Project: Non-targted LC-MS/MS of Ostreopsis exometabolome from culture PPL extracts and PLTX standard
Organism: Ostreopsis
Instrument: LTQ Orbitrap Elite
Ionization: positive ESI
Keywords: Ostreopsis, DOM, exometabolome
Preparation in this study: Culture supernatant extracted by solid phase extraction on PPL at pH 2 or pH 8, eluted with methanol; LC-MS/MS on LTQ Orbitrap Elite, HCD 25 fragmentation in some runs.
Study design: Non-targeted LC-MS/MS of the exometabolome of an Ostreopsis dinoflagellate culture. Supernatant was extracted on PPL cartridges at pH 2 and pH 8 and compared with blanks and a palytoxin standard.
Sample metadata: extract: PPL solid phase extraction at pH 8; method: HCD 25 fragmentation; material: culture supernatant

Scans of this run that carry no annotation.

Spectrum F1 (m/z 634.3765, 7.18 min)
High (over 50%): [599.3413]
Mid (10 to 50%): [553.3359,563.3387,600.3446]
Low (up to 10%): [554.3393,581.3309,601.3468]

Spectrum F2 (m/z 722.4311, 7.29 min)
High (over 50%): [687.3929]
Mid (10 to 50%): [423.2729,467.2993,511.3258,555.3516,641.3877,642.3933,651.4279,688.3959]
Low (up to 10%): [285.1685,321.2052,329.1941,373.2212,377.2325,417.2504,424.2788,441.2828,468.3032,485.3109,486.3178,512.3256,529.3357,556.3519,623.3852,659.3964,669.3837,689.4061,705.4074]

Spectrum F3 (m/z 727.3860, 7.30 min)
High (over 50%): [727.3864]
Low (up to 10%): [87.0443,89.0598,99.0442,123.0806,133.0858,149.0971,161.0958,163.1121,181.1225,186.2227,209.1541,214.2530,225.1496,333.1677,435.1715,725.4610]

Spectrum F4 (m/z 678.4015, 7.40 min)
High (over 50%): [643.3668]
Mid (10 to 50%): [597.3611,598.3647,644.3698]
Low (up to 10%): [379.2459,423.2726,467.2982,511.3248,607.4022,625.3561,645.3725]

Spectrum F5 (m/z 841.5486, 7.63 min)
High (over 50%): [841.5471]
Low (up to 10%): [781.4873]

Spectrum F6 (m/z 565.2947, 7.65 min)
High (over 50%): [565.2947]
Mid (10 to 50%): [563.3799]
Low (up to 10%): [563.3085]

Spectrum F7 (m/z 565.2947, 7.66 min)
High (over 50%): [507.2918,547.2864,563.3759,565.2916]
Low (up to 10%): [489.2786,505.3216,519.2885,545.2781]

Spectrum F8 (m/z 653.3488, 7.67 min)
High (over 50%): [653.3484]
Mid (10 to 50%): [651.3347]
Low (up to 10%): [647.8548,651.4257]

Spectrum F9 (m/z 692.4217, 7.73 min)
High (over 50%): [621.3806]
Mid (10 to 50%): [635.3931]
Low (up to 10%): [563.3812,611.3785,657.3834]

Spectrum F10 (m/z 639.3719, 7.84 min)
High (over 50%): [639.3712]
Mid (10 to 50%): [637.4097]
Low (up to 10%): [82.0889,104.1067,129.0996,149.9886,194.9443,250.2587,250.9446,277.0461,296.7458,312.3709,326.7010,331.0805,369.8611,378.2750,383.1316,393.9923,426.4783,427.2086,540.2728,559.2855,565.3743]

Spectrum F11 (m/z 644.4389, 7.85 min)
High (over 50%): [580.3831]
Mid (10 to 50%): [581.3863,612.4092,613.4126]
Low (up to 10%): [528.2474,543.2731]

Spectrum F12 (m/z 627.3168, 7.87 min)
High (over 50%): [369.1573,625.3562,627.3138]
Mid (10 to 50%): [351.1470]
Low (up to 10%): [333.1350,370.1604,387.1682]

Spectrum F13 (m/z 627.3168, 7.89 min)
High (over 50%): [567.3496,625.3947]
Mid (10 to 50%): [351.1466,369.1574,509.2715,568.3530,607.3439,609.3071]
Low (up to 10%): [331.1709,333.1341,469.2393,553.2436,565.3348,571.2560,583.3350,608.3568]

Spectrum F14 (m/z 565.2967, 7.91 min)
High (over 50%): [565.2937]
Mid (10 to 50%): [563.2996,563.3863]
Low (up to 10%): [359.1077]

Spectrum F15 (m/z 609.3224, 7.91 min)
High (over 50%): [551.3182,609.3218]
Mid (10 to 50%): [563.3181,591.3096]
Low (up to 10%): [607.4073]

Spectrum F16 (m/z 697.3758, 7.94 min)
High (over 50%): [697.3752]
Mid (10 to 50%): [186.2217,695.4319]
Low (up to 10%): [61.9049,89.0592,96.0878,110.0889,123.0792,133.0854,149.0951,242.0781,281.7161,319.6647,343.6655,398.3687,453.2241,489.9173,524.7450,560.5396,601.3475,611.7809]

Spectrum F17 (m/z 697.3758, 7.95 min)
High (over 50%): [639.3696]
Mid (10 to 50%): [623.4244,697.3734]
Low (up to 10%): [640.3722,651.3697,679.3651,695.4663]

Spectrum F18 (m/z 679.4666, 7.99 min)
High (over 50%): [679.4580]
Low (up to 10%): [447.2922,505.3333,563.3759,621.4171,643.2891,644.2922,645.2891,663.2959]

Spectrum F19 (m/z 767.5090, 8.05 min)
High (over 50%): [767.5110]
Low (up to 10%): [705.4762,706.4789,707.4598,709.4671]

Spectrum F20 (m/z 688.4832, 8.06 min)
High (over 50%): [131.0700]
Mid (10 to 50%): [59.0492,117.0905]
Low (up to 10%): [56.9699,75.8923,87.0081,101.9045,115.0749,141.1678,146.1108,153.9457,175.1323,189.1118,217.1766,379.3581,445.3055,515.3927,535.0348,536.5157,572.6767,607.8043,645.1024]

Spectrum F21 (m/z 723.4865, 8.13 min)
High (over 50%): [723.4846]
Low (up to 10%): [661.4481,662.4508,665.4494,705.4038,706.4017]

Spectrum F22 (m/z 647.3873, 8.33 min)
High (over 50%): [587.3342,627.3289,629.3903]
Mid (10 to 50%): [233.1324,407.2207,421.2392,431.2212,545.3615,551.3113,569.3285,585.3185,586.3279,588.3366,589.3882,593.3627,601.3461,602.3596,611.3771,613.3947,615.3946,628.3658,630.3774,631.3970]
Low (up to 10%): [277.1799,286.1758,439.2460,557.3433,628.0998]

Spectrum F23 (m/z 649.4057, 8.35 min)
High (over 50%): [631.4053,649.4108]
Mid (10 to 50%): [570.3252,587.3320,588.3364,589.3842,613.3970,629.3888,630.3878]
Low (up to 10%): [221.1533,233.1521,287.2000,303.1957,533.2573,543.2262,552.3181,559.3462,571.3251,577.3520,585.3568,589.3214,590.3995,611.3668,612.3903,615.4006,630.1055,632.3959,647.4209]

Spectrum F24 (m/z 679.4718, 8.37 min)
High (over 50%): [677.4458]
Mid (10 to 50%): [206.0650,454.3528]

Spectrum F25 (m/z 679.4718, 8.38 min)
High (over 50%): [677.4430]
Low (up to 10%): [619.4059,620.3996,621.4203,659.3957,661.3706,662.3766]

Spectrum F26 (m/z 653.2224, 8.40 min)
High (over 50%): [506.2311,566.2147,653.2230]
Mid (10 to 50%): [505.2230,507.2357,522.2250,531.2018,532.2077,533.2206,535.1958,549.2116,567.2185,593.2023,594.2059]
Low (up to 10%): [150.0933,259.1180,508.2420,521.2164,523.2263,536.1995,550.2168,565.2475,568.2198,581.2420,591.2232,609.2347]

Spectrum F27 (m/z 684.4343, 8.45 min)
High (over 50%): [592.3839]
Mid (10 to 50%): [526.3519,574.3743,593.3873]
Low (up to 10%): [387.3255,508.3434,528.3664,546.3810,556.3642,629.3188,649.3719,665.3412,665.3878,666.3812,667.3882,682.4643,684.4344]

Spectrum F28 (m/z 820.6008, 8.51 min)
High (over 50%): [760.5543,802.4177,803.4313,803.5600,804.5762]
Mid (10 to 50%): [263.1840,264.1939,283.1101,291.2139,312.0063,321.2262,333.7033,335.2414,349.2593,379.2666,384.3747,397.2770,407.3000,455.3217,462.5315,465.3440,495.4734,495.5323,592.5648,706.1440,761.5564,783.3961,785.4241]

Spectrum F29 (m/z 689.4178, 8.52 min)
High (over 50%): [206.0654]
Mid (10 to 50%): [154.0860,448.3411,466.3515]
Low (up to 10%): [172.0963,188.0550,207.0690,360.1281,418.3308,430.3307,449.3440,467.3546]

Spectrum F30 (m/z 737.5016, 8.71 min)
High (over 50%): [737.5015]
Low (up to 10%): [505.3338,545.3665,603.4054,621.4188,661.4481,679.4594]

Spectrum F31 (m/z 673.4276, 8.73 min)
High (over 50%): [206.0654]
Mid (10 to 50%): [138.0910,344.1330,402.3357,432.3459,450.3566]
Low (up to 10%): [126.0910,139.0946,156.1015,188.0549,199.1687,207.0690,294.2785,386.3406,414.3356,433.3503,451.3603,637.4052,655.4155]

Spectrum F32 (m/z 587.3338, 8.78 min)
High (over 50%): [569.3237]
Mid (10 to 50%): [303.2315,329.1737,543.3473,551.3156,567.3035,568.3162,570.3336]
Low (up to 10%): [233.1161,251.1274,268.2986,305.1708,311.1632,355.1893,485.2684,503.2760,513.2488,523.3162,525.3318,529.2947,531.2608,533.3018,541.3256,542.3339,545.3244,552.3194,559.3349,570.4229]

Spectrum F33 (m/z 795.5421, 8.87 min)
High (over 50%): [795.5426]
Low (up to 10%): [737.5010]

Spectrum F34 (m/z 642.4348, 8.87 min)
High (over 50%): [498.2567]
Mid (10 to 50%): [399.1880,499.2597,642.4361]
Low (up to 10%): [286.1048,381.1769,400.1917,492.3024,500.2631,640.3884]

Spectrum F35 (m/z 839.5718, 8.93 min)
High (over 50%): [839.5673]
Mid (10 to 50%): [821.5877]
Low (up to 10%): [510.3047,584.5012,585.5025,602.5109,639.3530,776.3804,777.3816,777.5323,781.5212,793.5198,807.5725,808.5704,821.4583,822.4475,822.5916,837.5518]

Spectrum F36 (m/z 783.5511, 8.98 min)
High (over 50%): [781.5266]
Mid (10 to 50%): [723.4196,765.4402,766.4816]
Low (up to 10%): [404.2101,414.2623,479.2452,546.2897,547.2941,699.3940,705.4086,763.4190,764.4490]

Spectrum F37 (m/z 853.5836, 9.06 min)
High (over 50%): [853.5838]
Low (up to 10%): [220.0825]

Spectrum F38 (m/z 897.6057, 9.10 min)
High (over 50%): [897.6092]
Mid (10 to 50%): [895.5944]
Low (up to 10%): [839.5712,851.5450,877.4967,878.5141,879.5443]

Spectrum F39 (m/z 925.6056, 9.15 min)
High (over 50%): [853.5845]
Mid (10 to 50%): [854.5877,925.6059]
Low (up to 10%): [855.5910]

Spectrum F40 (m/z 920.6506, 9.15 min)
High (over 50%): [860.5405,918.5465]
Mid (10 to 50%): [861.5495]
Low (up to 10%): [832.4335,901.5350]

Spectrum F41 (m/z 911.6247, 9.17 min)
High (over 50%): [911.6274]

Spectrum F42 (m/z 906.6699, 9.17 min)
High (over 50%): [904.5665]
Mid (10 to 50%): [818.4572]

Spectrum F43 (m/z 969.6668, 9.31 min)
High (over 50%): [969.6677]
Low (up to 10%): [117.0905]

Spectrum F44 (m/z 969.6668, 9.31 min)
High (over 50%): [969.6682]
Low (up to 10%): [911.6272]

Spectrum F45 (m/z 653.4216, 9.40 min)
High (over 50%): [653.4227]
Mid (10 to 50%): [553.2975]
Low (up to 10%): [199.0939,243.1193,271.1515,287.1460,303.1405,315.1768,331.1721,347.1665,375.1979,391.1926,419.2244,513.2666,567.3102,579.3868,618.4384]

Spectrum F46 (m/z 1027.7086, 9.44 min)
High (over 50%): [1027.7100]
Low (up to 10%): [117.0914]

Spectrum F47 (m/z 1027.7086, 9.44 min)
High (over 50%): [1027.7111]

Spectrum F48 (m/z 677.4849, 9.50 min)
High (over 50%): [677.4799]
Low (up to 10%): [82.9002,675.4752]

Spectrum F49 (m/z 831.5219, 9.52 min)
High (over 50%): [829.5538]
Mid (10 to 50%): [626.5095,787.4935,811.5551]
Low (up to 10%): [432.4029,507.3303,528.2802,551.3474,561.3513,569.3057,595.3805,609.3565,624.4935,631.2665,759.5018,775.5356,812.4608,813.4589]

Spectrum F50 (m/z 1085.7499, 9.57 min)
High (over 50%): [1085.7523]

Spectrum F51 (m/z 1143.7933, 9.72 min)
High (over 50%): [1143.7938]
